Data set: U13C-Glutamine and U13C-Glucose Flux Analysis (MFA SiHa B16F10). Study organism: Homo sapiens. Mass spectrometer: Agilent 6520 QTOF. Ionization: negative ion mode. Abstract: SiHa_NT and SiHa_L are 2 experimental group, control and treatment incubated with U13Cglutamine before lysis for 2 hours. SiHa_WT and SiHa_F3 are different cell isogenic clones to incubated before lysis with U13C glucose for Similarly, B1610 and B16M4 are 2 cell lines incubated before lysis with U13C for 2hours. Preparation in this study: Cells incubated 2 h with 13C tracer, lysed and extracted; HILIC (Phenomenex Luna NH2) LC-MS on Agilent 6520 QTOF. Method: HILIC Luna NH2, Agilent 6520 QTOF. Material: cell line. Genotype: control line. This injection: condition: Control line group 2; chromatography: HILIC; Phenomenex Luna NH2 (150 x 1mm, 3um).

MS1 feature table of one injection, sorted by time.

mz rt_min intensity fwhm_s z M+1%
310.089 20.33 1.1e3 32 - -
416.868 20.35 1.6e3 14 - -
595.775 20.35 9.1e2 13 - -
448.270 20.35 8.8e2 45 - -
490.987 20.36 1.4e3 25 - -
511.997 20.38 1.3e3 8 - -
307.079 20.40 2.3e3 122 - -
372.866 20.40 2.1e3 92 - -
254.960 20.40 1.4e3 29 - -
432.832 20.40 1.2e3 14 - -
309.089 20.40 1.0e3 7 - -
235.113 20.40 8.7e2 13 - -
308.081 20.41 2.4e3 207 - -
532.981 20.41 1.8e3 24 - -
577.819 20.41 1.2e3 17 - -
580.820 20.41 8.7e2 11 - -
548.957 20.43 1.3e3 25 - -
475.306 20.43 1.1e3 8 - -
528.959 20.43 1.0e3 22 - -
346.057 20.43 9.2e2 10 - -
527.963 20.45 2.4e3 22 - -
158.924 20.45 1.2e3 15 - -
361.189 20.45 9.3e2 84 - -
211.078 20.45 9.3e2 12 - -
1030.012 20.46 2.5e3 4 - -
956.972 20.46 2.5e3 4 - -
1033.985 20.46 1.2e3 7 - -
157.123 20.46 1.1e3 99 - -
638.780 20.46 9.3e2 21 - -
134.046 20.46 8.9e2 22 - -
390.251 20.48 1.3e3 117 - -
509.991 20.48 1.2e3 15 - -
176.977 20.50 1.6e3 56 - -
519.848 20.50 1.3e3 31 - -
514.947 20.50 1.3e3 43 - -
436.969 20.51 2.2e3 272 - -
431.037 20.51 2.0e3 25 - -
276.881 20.51 1.2e3 36 - -
330.995 20.51 8.5e2 27 - -
543.944 20.53 1.4e3 27 - -
